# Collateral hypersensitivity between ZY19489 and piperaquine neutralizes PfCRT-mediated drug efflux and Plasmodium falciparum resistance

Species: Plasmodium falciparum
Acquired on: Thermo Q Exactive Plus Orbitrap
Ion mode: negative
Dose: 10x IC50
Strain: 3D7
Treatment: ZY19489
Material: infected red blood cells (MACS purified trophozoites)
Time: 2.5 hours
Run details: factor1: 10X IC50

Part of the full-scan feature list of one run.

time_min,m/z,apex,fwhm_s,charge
20.90,505.310,7.1e4,3,-
20.90,751.551,6.0e4,35,-
20.91,431.342,4.8e5,5,1
20.91,403.298,2.5e5,10,1
20.91,392.246,2.4e5,6,-
20.91,457.286,1.6e5,22,-
20.91,283.229,1.6e5,8,-
20.91,528.476,1.0e5,21,-
20.91,335.212,8.1e4,12,-
20.91,527.445,6.7e4,30,-
20.91,363.244,6.4e4,10,-
20.92,359.257,6.2e5,5,1
20.92,481.330,3.1e5,14,1
20.92,444.346,1.4e5,6,-
20.92,397.228,1.3e5,5,-
20.92,610.592,7.0e4,13,-
20.92,742.543,6.5e4,43,-
20.93,418.371,1.5e5,6,-
20.93,312.256,8.5e4,5,-
20.93,345.249,6.4e4,9,-
20.94,517.441,4.6e5,9,1
20.94,407.330,4.2e5,7,1
20.94,269.213,3.3e5,5,1
20.94,445.309,2.3e5,6,1
20.94,468.354,1.6e5,22,-
20.94,255.197,1.3e5,5,-
20.94,360.220,1.2e5,9,-
20.94,421.229,1.2e5,5,-
20.94,766.543,7.0e4,48,-
20.95,471.382,5.1e5,7,1
20.95,404.270,4.2e5,5,-
20.95,447.338,3.2e5,7,1
20.95,469.330,2.7e5,11,1
20.95,414.299,2.5e5,5,-
20.95,443.306,2.5e5,10,-
20.95,406.267,1.5e5,5,-
20.95,474.264,1.3e5,6,-
20.95,267.234,1.2e5,10,-
20.95,536.409,1.2e5,29,-
20.95,516.445,1.2e5,9,-
20.95,456.346,1.1e5,8,-
20.95,510.429,1.1e5,13,-
20.95,551.411,1.0e5,8,-
20.95,537.427,9.0e4,9,-
20.95,402.267,8.9e4,10,-
20.95,360.256,8.6e4,5,-
20.95,561.448,7.5e4,8,-
20.95,465.408,6.7e4,5,-
20.95,845.615,6.6e4,44,-
20.95,275.058,6.0e4,25,-
20.96,390.249,6.3e5,5,-
20.96,716.527,4.7e5,67,1
20.96,346.242,3.5e5,5,1
20.96,389.253,2.9e5,5,-
20.96,774.540,1.4e5,50,-
20.96,467.387,1.4e5,9,-
20.96,761.585,1.1e5,64,-
20.96,276.198,1.1e5,5,-
20.96,366.228,9.5e4,4,-
20.96,380.213,7.9e4,3,-
20.96,438.336,7.0e4,9,-
20.97,409.345,1.4e5,8,-
20.98,457.403,5.7e5,9,1
20.98,263.214,1.9e5,6,-
20.98,433.358,1.6e5,7,-
20.98,792.579,8.0e4,52,1
20.98,364.287,7.9e4,12,-
20.98,310.240,7.6e4,6,-
20.98,336.220,7.3e4,5,-
20.98,447.301,6.1e4,23,-
20.99,414.316,5.0e5,6,-
20.99,357.277,4.3e5,7,1
20.99,342.266,2.8e5,8,1
20.99,275.166,2.6e5,6,-
20.99,482.362,2.6e5,8,1
20.99,424.345,2.2e5,7,1
20.99,324.256,2.0e5,7,-
20.99,380.282,1.7e5,20,-
20.99,458.318,1.7e5,10,-
20.99,314.271,8.3e4,8,-
20.99,441.254,7.6e4,4,-
20.99,458.350,6.3e4,7,-
21.00,416.314,1.7e5,7,1
21.00,457.358,1.6e5,7,1
21.00,410.366,8.6e4,5,-
21.00,378.339,8.2e4,5,-
21.00,525.392,8.0e4,16,-
21.00,330.209,6.5e4,7,-
21.00,843.599,6.3e4,34,-
21.01,250.146,3.7e5,5,1
21.01,405.291,1.9e5,7,-
21.01,305.213,1.5e5,9,-
21.01,377.282,1.1e5,16,-
21.01,362.272,1.0e5,7,-
21.01,403.335,9.5e4,6,-
21.01,550.461,8.0e4,9,-
21.02,834.532,7.5e4,46,-
21.02,359.249,7.1e4,6,-
21.03,492.408,1.8e5,16,1
21.03,375.280,8.4e4,22,-
21.03,741.530,6.0e4,37,-
21.04,336.256,3.5e5,6,1
21.04,323.191,1.9e5,5,-
21.04,313.240,1.8e5,6,-
21.04,391.257,1.2e5,5,-
21.04,417.291,1.1e5,10,-
21.04,410.256,8.8e4,6,-
21.04,492.383,8.5e4,10,-
21.04,430.283,8.4e4,9,-
21.04,272.167,8.2e4,4,-
21.04,390.263,6.9e4,5,-
21.04,420.302,6.3e4,4,-
21.05,788.548,4.1e5,90,1
21.05,512.445,3.6e5,10,1
21.05,773.537,3.0e5,55,-
21.05,271.229,1.9e5,5,-
21.05,369.314,1.2e5,7,-
21.05,512.408,7.9e4,44,-
21.05,406.238,7.0e4,4,-
21.05,371.249,6.2e4,4,-
21.06,379.229,2.6e5,5,-
21.06,429.371,2.5e5,6,1
21.06,365.244,2.5e5,5,1
21.06,459.338,2.1e5,5,1
21.06,429.291,9.1e4,8,-
21.06,517.366,7.8e4,14,-
21.06,526.424,7.3e4,17,-
21.06,704.143,6.5e4,5,-
21.07,389.265,4.7e5,6,-
21.07,376.264,3.5e5,5,1
21.07,344.261,2.7e5,5,1
21.07,388.269,2.6e5,5,-
21.07,299.235,2.2e5,6,-
21.07,262.182,2.1e5,8,-
21.07,319.217,2.0e5,6,-
21.07,567.487,1.6e5,4,1
21.07,333.209,1.3e5,5,-
21.07,257.213,1.2e5,11,-
21.07,578.492,1.0e5,16,-
21.07,330.222,9.5e4,6,-
21.07,459.232,8.1e4,4,-
21.07,469.439,7.5e4,10,-
21.07,510.393,7.5e4,18,-
21.07,624.535,7.1e4,4,-
21.07,393.255,7.1e4,8,-
21.07,552.476,6.9e4,12,-
21.07,321.214,6.8e4,4,-
21.07,442.367,6.5e4,8,-
21.07,440.315,6.4e4,4,-
21.07,385.228,6.3e4,4,-
21.08,499.377,2.2e5,6,1
21.08,475.333,1.5e5,6,-
21.08,417.299,8.9e4,9,-
21.08,391.335,7.3e4,7,-
21.08,284.238,7.1e4,5,-
21.09,295.229,9.7e4,18,-
21.09,501.667,6.4e4,6,-
21.10,269.213,4.4e5,5,1
21.10,326.271,1.6e5,9,1
21.10,297.256,9.7e4,5,-
21.10,283.248,8.1e4,6,-
21.10,374.235,6.5e4,4,-
21.10,493.403,6.2e4,19,-
21.10,295.204,6.1e4,5,-
21.10,440.259,1.2e5,6,-
21.10,461.325,8.2e4,8,-
21.10,412.292,6.4e4,8,-
21.10,299.214,6.0e4,4,-
21.11,343.298,4.3e5,5,1
21.11,344.282,1.5e5,6,-
21.11,335.191,1.2e5,5,-
21.11,416.303,8.3e4,8,-
21.11,540.403,7.0e4,13,-
21.11,390.291,6.9e4,5,-
21.12,291.198,1.1e5,5,-
21.12,433.322,8.7e4,13,-
21.12,421.286,7.6e4,5,-
21.12,464.351,7.4e4,10,-
21.12,376.272,7.4e4,12,-
21.12,445.330,6.8e4,6,-
21.12,416.359,6.2e4,9,-
21.13,399.361,5.2e5,9,1
21.13,461.379,1.3e5,8,-
21.13,290.214,1.1e5,5,-
21.13,465.408,7.7e4,8,-
21.13,402.288,7.3e4,22,-
21.13,475.320,6.8e4,25,-
21.13,472.333,6.0e4,5,-
21.14,330.230,1.8e5,6,-
21.14,320.201,1.4e5,6,-
21.14,379.256,1.1e5,6,-
21.14,496.377,9.2e4,13,-
21.14,433.217,8.7e4,7,-
21.14,485.398,7.6e4,12,-
21.14,459.397,6.5e4,8,-
21.15,377.259,3.4e5,6,-
21.15,341.282,1.2e5,9,-
21.15,386.272,1.2e5,5,-
21.15,454.331,7.0e4,9,-
21.15,599.361,6.4e4,4,-
21.15,372.277,6.2e4,5,-
21.16,465.335,4.8e5,7,1
21.16,406.225,1.4e5,5,-
21.16,442.202,1.1e5,5,-
21.16,476.365,9.7e4,5,-
21.16,414.335,9.5e4,12,-
21.16,500.409,9.4e4,6,-
21.16,422.341,7.8e4,9,-
21.16,619.291,7.4e4,5,-
21.17,653.304,3.2e5,5,1
21.17,323.235,3.1e5,5,1
21.17,448.309,8.7e4,9,-
21.17,359.212,7.7e4,5,-
21.17,595.291,7.1e4,6,-
21.18,452.304,1.2e5,7,-
21.18,501.393,6.2e4,9,-
21.19,404.307,3.8e5,6,-
21.19,474.398,2.3e5,5,-
21.19,495.381,1.4e5,6,-
21.19,368.330,1.1e5,6,-
21.19,406.304,1.1e5,6,-
21.19,387.325,8.0e4,6,-
21.20,509.364,1.9e5,6,1
21.20,519.401,1.3e5,6,1
21.20,367.218,1.3e5,5,-
21.20,544.270,1.0e5,5,-
21.20,281.174,9.0e4,4,-
21.20,412.393,7.2e4,9,-
21.20,537.465,6.2e4,3,-
21.21,271.229,2.9e5,5,1
21.21,261.189,1.2e5,5,-
21.21,305.196,9.2e4,5,-
21.21,365.244,8.8e4,5,-
21.22,373.264,5.5e5,7,1
21.22,345.258,5.3e5,5,-
21.22,425.340,4.3e5,9,1
21.22,389.265,3.6e5,5,-
21.22,365.282,3.3e5,7,1
21.22,457.366,2.1e5,21,1
21.22,388.269,1.7e5,5,-
21.22,472.414,1.3e5,12,-
21.22,344.261,1.2e5,4,-
21.22,487.358,1.1e5,9,-
21.22,610.592,9.6e4,5,-
21.22,520.270,9.5e4,5,-
21.22,487.377,9.0e4,44,-
21.22,379.229,7.4e4,4,-
21.22,285.247,6.4e4,4,-
21.23,424.308,1.1e5,11,-
21.23,514.674,8.4e4,6,2
21.23,557.481,6.2e4,4,-
21.24,463.330,1.8e5,64,1
21.24,384.277,1.4e5,6,-
21.24,375.280,7.5e4,9,-
21.24,381.314,6.6e4,35,-
21.24,333.256,6.0e4,7,-
21.24,641.550,5.9e4,3,-
21.25,340.251,2.0e5,8,1
21.26,429.298,4.0e5,6,1
21.26,405.254,1.9e5,6,-
21.26,401.259,1.2e5,7,-
21.26,339.303,9.4e4,8,-
21.26,478.319,7.0e4,12,-
21.27,483.346,5.4e5,8,-
21.27,710.152,2.6e5,9,-
21.27,447.337,2.4e5,8,1
21.27,361.251,2.3e5,6,1
21.27,444.346,2.1e5,8,-
21.27,443.350,1.4e5,16,-
21.27,376.271,1.3e5,5,1
21.27,570.153,1.0e5,6,1
21.27,677.185,7.2e4,8,-
21.27,696.168,6.2e4,8,-
21.27,372.313,6.1e4,6,-
21.27,424.356,5.9e4,7,-
21.28,443.387,6.3e5,7,1
21.28,650.141,5.9e5,9,1
21.28,790.129,4.7e5,9,1
21.28,660.170,2.7e5,9,1
21.28,485.361,2.6e5,23,1
21.28,461.317,1.6e5,17,1
21.28,420.302,1.5e5,6,-
21.28,630.180,1.4e5,7,1
21.28,702.217,1.3e5,8,1
21.28,668.173,9.8e4,9,-
21.28,417.222,9.3e4,5,-
21.29,672.190,5.9e5,7,1
21.29,378.249,5.5e5,5,1
21.29,334.242,3.2e5,5,1
21.29,377.253,2.6e5,6,-
21.29,299.235,2.2e5,6,-
21.29,489.279,1.5e5,5,1
21.29,338.271,8.6e4,16,-
21.29,333.245,8.3e4,5,-
21.29,887.396,7.7e4,4,1
21.29,498.393,7.5e4,18,-
21.29,570.170,6.8e4,6,-
21.29,460.333,6.1e4,10,-
21.29,438.336,6.0e4,12,-
21.30,391.275,5.7e5,7,1
21.30,644.196,5.1e5,6,1
21.30,630.534,1.2e5,5,1
21.30,711.155,1.1e5,9,-
21.30,411.244,9.1e4,5,-
21.30,375.267,8.4e4,5,-
21.30,623.170,8.1e4,7,2
21.30,613.519,8.1e4,3,-
21.30,449.334,6.0e4,5,-
21.31,355.298,5.8e5,8,1
21.31,386.293,3.7e5,6,1
21.31,374.235,2.7e5,5,1
21.31,455.314,2.3e5,10,1
21.31,438.324,6.9e4,9,-
21.31,431.270,6.8e4,6,-
21.31,530.411,6.1e4,5,-
21.32,493.330,5.3e5,5,1
21.32,453.335,3.9e5,8,1
21.32,972.473,3.1e5,7,1
21.32,469.285,1.4e5,6,-
21.32,466.367,7.7e4,24,-
21.32,474.312,7.6e4,8,-
21.32,471.313,7.3e4,9,-
21.32,479.315,6.4e4,11,-
21.32,428.339,6.4e4,3,-
21.33,433.310,5.1e5,5,1
21.33,399.361,3.7e5,6,1
21.33,457.358,1.4e5,6,1
21.33,510.429,1.1e5,6,-
21.33,417.336,9.1e4,6,-
21.33,476.321,8.6e4,5,-
21.33,461.379,7.6e4,6,-
21.33,420.332,7.3e4,11,-
21.33,669.299,6.2e4,3,-
21.34,477.318,1.7e5,5,-
21.34,615.172,1.3e5,11,-
21.34,406.262,1.3e5,5,-
21.34,729.602,9.9e4,4,-
21.34,471.418,8.6e4,18,-
21.34,470.316,6.6e4,12,-
21.35,395.366,1.9e5,7,1
21.35,433.330,1.1e5,6,-
21.35,468.363,6.6e4,7,-
21.36,433.358,6.5e5,6,1
21.36,393.314,2.9e5,8,1
21.36,466.392,1.1e5,6,-
21.36,502.416,6.2e4,8,-
21.37,424.345,4.6e5,6,1
21.37,416.313,2.4e5,6,-
21.37,371.329,2.1e5,9,1
21.37,537.393,1.4e5,14,-
21.37,368.282,1.3e5,17,-
21.37,397.381,1.3e5,8,-
21.37,470.361,1.2e5,20,-
21.37,299.224,8.7e4,14,-
21.37,552.403,8.4e4,54,-
21.37,504.432,8.0e4,6,-
21.37,313.251,7.6e4,5,-
21.37,550.460,7.5e4,8,-
21.37,460.377,7.5e4,5,-
21.38,403.308,6.3e5,11,1
21.38,306.208,4.4e5,5,1
21.38,403.298,3.5e5,6,-
21.38,528.476,3.0e5,6,1
21.38,415.356,2.6e5,7,1
21.38,378.339,1.9e5,6,1
21.38,445.355,1.6e5,10,-
21.38,471.345,1.3e5,13,-
21.38,511.377,1.2e5,9,-
21.39,361.272,8.4e4,5,-
21.39,499.341,8.2e4,12,-
21.39,474.264,7.8e4,7,-
21.39,634.580,6.6e4,5,-
21.40,269.213,5.6e5,5,1
21.40,465.335,4.7e5,6,1
21.40,613.544,2.4e5,6,1
21.40,399.288,2.3e5,8,1
21.40,579.476,1.7e5,15,1
21.40,512.445,1.4e5,12,-
21.40,475.296,7.7e4,14,-
21.40,283.230,6.7e4,16,-
21.41,431.314,5.9e5,6,1
21.41,445.322,4.0e5,8,1
21.41,407.270,3.8e5,6,1
21.41,403.275,2.9e5,11,-
21.41,417.300,9.1e4,6,-
21.41,337.237,8.8e4,9,-
21.41,405.272,8.5e4,12,-
21.41,792.723,8.4e4,4,1
21.42,771.686,3.1e5,6,1
21.43,425.304,5.6e5,6,1
21.43,317.252,4.1e5,9,1
21.43,518.404,1.5e5,6,-
21.43,361.259,1.2e5,8,-
21.43,306.245,9.4e4,6,-
21.43,510.418,6.5e4,6,-
21.43,360.262,6.2e4,7,-
21.44,474.398,5.2e5,6,-
21.44,407.330,5.0e5,6,1
21.44,337.207,3.8e5,5,1
21.44,404.307,3.7e5,5,-
